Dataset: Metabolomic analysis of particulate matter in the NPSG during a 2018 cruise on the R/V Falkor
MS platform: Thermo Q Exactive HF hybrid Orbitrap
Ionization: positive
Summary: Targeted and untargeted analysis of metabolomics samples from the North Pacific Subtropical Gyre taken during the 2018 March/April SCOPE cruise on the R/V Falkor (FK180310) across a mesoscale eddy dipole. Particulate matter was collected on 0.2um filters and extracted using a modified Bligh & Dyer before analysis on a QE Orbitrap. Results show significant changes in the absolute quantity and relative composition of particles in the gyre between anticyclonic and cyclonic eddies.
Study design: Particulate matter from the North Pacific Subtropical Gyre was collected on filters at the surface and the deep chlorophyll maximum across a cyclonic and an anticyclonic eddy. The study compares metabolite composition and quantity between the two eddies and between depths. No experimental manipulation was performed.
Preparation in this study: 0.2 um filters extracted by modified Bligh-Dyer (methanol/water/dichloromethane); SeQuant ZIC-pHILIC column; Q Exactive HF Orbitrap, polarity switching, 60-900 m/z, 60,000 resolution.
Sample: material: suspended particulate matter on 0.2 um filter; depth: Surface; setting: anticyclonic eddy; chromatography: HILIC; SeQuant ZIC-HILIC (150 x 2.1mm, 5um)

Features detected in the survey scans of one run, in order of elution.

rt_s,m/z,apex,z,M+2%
359,147.080,6.4e4,-,-
359,369.189,5.4e4,-,-
360,167.118,5.6e4,-,-
361,73.532,7.4e4,-,-
361,143.067,7.2e4,-,-
361,228.131,6.1e4,-,-
361,452.249,6.2e4,-,-
362,222.134,1.2e5,-,-
362,93.138,7.5e4,-,-
362,124.112,7.0e4,-,-
362,185.154,6.9e4,-,-
363,139.143,2.3e5,-,-
363,106.065,9.1e4,-,-
363,207.102,7.3e4,-,-
363,103.051,6.3e4,-,-
363,281.175,5.1e4,-,-
364,142.086,5.5e4,-,-
366,205.097,8.3e4,-,-
366,159.117,6.9e4,-,-
367,111.044,1.8e5,-,-
367,267.121,7.0e4,-,-
367,420.223,6.8e4,-,-
367,137.984,5.5e4,-,-
368,466.301,6.6e4,-,-
368,182.118,5.5e4,-,-
369,126.091,6.9e4,-,-
369,330.227,6.6e4,-,-
369,113.071,6.2e4,-,-
369,141.054,6.0e4,-,-
369,192.138,6.0e4,-,-
369,85.077,5.8e4,-,-
369,259.154,5.5e4,-,-
370,122.071,7.4e4,-,-
370,188.071,7.4e4,-,-
370,191.089,7.1e4,-,-
370,139.086,6.4e4,-,-
372,127.075,2.6e5,-,-
372,347.145,2.2e5,-,-
372,448.254,8.5e4,-,-
372,140.107,8.0e4,-,-
373,176.092,2.1e5,-,-
373,303.155,1.6e5,-,-
373,255.123,1.5e5,-,-
373,266.223,1.2e5,-,-
373,250.128,1.0e5,-,-
373,306.227,5.6e4,-,-
374,225.112,1.9e5,-,-
374,283.115,6.2e4,-,-
375,259.118,6.9e4,-,-
375,199.064,6.9e4,-,-
375,343.174,6.4e4,-,-
375,394.207,5.3e4,-,-
376,289.165,7.0e4,-,-
377,230.175,6.3e4,-,-
377,284.149,5.9e4,-,-
377,142.054,5.9e4,-,-
377,354.051,5.3e4,-,-
378,225.207,1.2e5,-,-
378,121.065,1.2e5,-,-
378,273.170,6.8e4,-,-
378,218.102,6.5e4,-,-
378,406.207,5.4e4,-,-
379,373.093,7.5e4,-,-
379,83.050,7.5e4,-,-
379,97.040,6.9e4,-,-
379,184.105,6.7e4,-,-
379,143.107,6.0e4,-,-
380,357.190,6.2e4,-,-
381,119.086,1.9e5,-,-
381,176.128,1.2e5,-,-
381,113.096,7.1e4,-,-
381,167.118,5.9e4,-,-
382,225.079,1.4e5,-,-
382,214.107,6.8e4,-,-
382,448.291,5.7e4,-,-
382,271.190,6.7e4,-,-
382,256.154,6.3e4,-,-
383,147.080,5.2e4,-,-
384,362.181,4.8e4,-,-
385,222.149,6.9e4,-,-
385,83.015,5.3e4,-,-
386,171.065,1.2e5,-,-
386,179.143,8.4e4,-,-
386,103.087,5.8e4,-,-
386,221.154,5.1e4,-,-
387,112.051,2.8e5,-,-
387,285.030,9.0e4,-,-
387,220.118,7.3e4,-,-
387,218.102,5.7e4,-,-
387,284.197,5.1e4,-,-
388,117.103,5.7e4,-,-
388,99.092,4.9e4,-,-
388,192.123,4.7e4,-,-
389,229.107,9.0e4,-,-
389,143.070,6.3e4,-,-
389,179.054,6.3e4,-,-
389,237.112,6.0e4,-,-
389,182.067,5.6e4,-,-
389,338.181,5.4e4,-,-
390,216.123,8.8e4,-,-
390,147.092,7.8e4,-,-
390,288.217,7.1e4,-,-
390,307.195,5.7e4,-,-
390,466.265,5.7e4,-,-
390,127.112,5.7e4,-,-
391,125.060,2.7e5,-,-
391,155.070,2.0e5,-,-
391,244.093,9.5e4,-,-
391,191.107,7.4e4,-,-
391,137.984,6.5e4,-,-
391,232.118,6.3e4,-,-
391,462.270,5.9e4,-,-
391,353.236,5.8e4,-,-
391,142.123,5.8e4,-,-
392,158.081,2.5e5,-,-
392,299.185,6.6e4,-,-
392,127.050,5.4e4,-,-
393,143.067,7.5e4,-,-
393,88.040,5.8e4,-,-
393,62.982,5.4e4,-,-
394,190.107,2.2e5,-,-
394,198.113,1.0e5,-,-
394,177.058,7.2e4,-,-
395,256.154,5.0e4,-,-
396,73.077,6.4e4,-,-
398,180.088,1.0e5,-,-
398,396.037,6.9e4,-,-
398,139.086,6.8e4,-,-
398,271.190,5.7e4,-,-
399,84.081,5.8e4,-,-
399,338.181,5.4e4,-,-
400,285.144,1.3e5,-,-
400,172.116,1.1e5,-,-
400,171.121,9.3e4,-,-
400,410.275,7.5e4,-,-
400,101.079,7.1e4,-,-
400,103.087,5.5e4,-,-
401,234.134,2.2e5,-,-
401,174.113,2.1e5,-,-
401,138.028,1.3e5,-,-
401,216.107,9.4e4,-,-
401,184.097,7.4e4,-,-
401,228.131,6.9e4,-,-
401,182.118,6.7e4,-,-
401,126.091,5.8e4,-,-
401,200.112,1.0e5,-,-
401,256.079,9.3e4,-,-
401,135.030,8.8e4,-,-
401,156.051,8.3e4,-,-
401,259.077,6.9e4,-,-
401,207.102,6.6e4,-,-
401,321.210,5.4e4,-,-
403,200.128,7.1e4,-,-
406,146.154,7.9e4,-,-
406,141.066,5.8e4,-,-
407,137.984,8.2e4,-,-
408,211.097,1.1e5,-,-
409,169.050,8.7e4,-,-
410,290.269,5.6e4,-,-
411,278.196,6.3e4,-,-
411,221.117,5.5e4,-,-
411,90.055,6.7e4,-,-
411,167.143,5.1e4,-,-
412,147.984,9.2e4,-,-
412,329.196,7.5e4,-,-
412,244.191,7.5e4,-,-
412,137.060,7.2e4,-,-
412,268.154,6.4e4,-,-
413,168.069,1.4e5,-,-
413,206.139,1.1e5,-,-
414,168.102,1.8e5,-,-
414,133.101,1.1e5,-,-
414,103.956,9.4e4,-,-
414,237.911,8.3e4,-,-
414,122.032,6.9e4,-,-
414,354.051,6.3e4,-,-
414,357.191,6.1e4,-,-
414,227.018,5.6e4,-,-
414,332.243,5.1e4,-,-
415,167.054,9.5e4,-,-
415,89.071,8.6e4,-,-
415,284.149,6.8e4,-,-
415,300.181,6.8e4,-,-
415,185.154,6.3e4,-,-
417,63.064,1.4e5,-,-
417,319.195,7.0e4,-,-
417,218.102,5.6e4,-,-
418,140.021,1.1e5,-,-
418,148.051,9.5e4,-,-
418,299.185,8.1e4,-,-
418,142.086,6.5e4,-,-
418,222.149,6.2e4,-,-
418,244.118,6.2e4,-,-
419,166.072,2.1e5,-,-
419,145.985,1.8e5,-,-
419,365.236,7.3e4,-,-
419,189.123,6.9e4,-,-
419,97.040,6.4e4,-,-
419,207.073,6.3e4,-,-
419,374.254,5.9e4,-,-
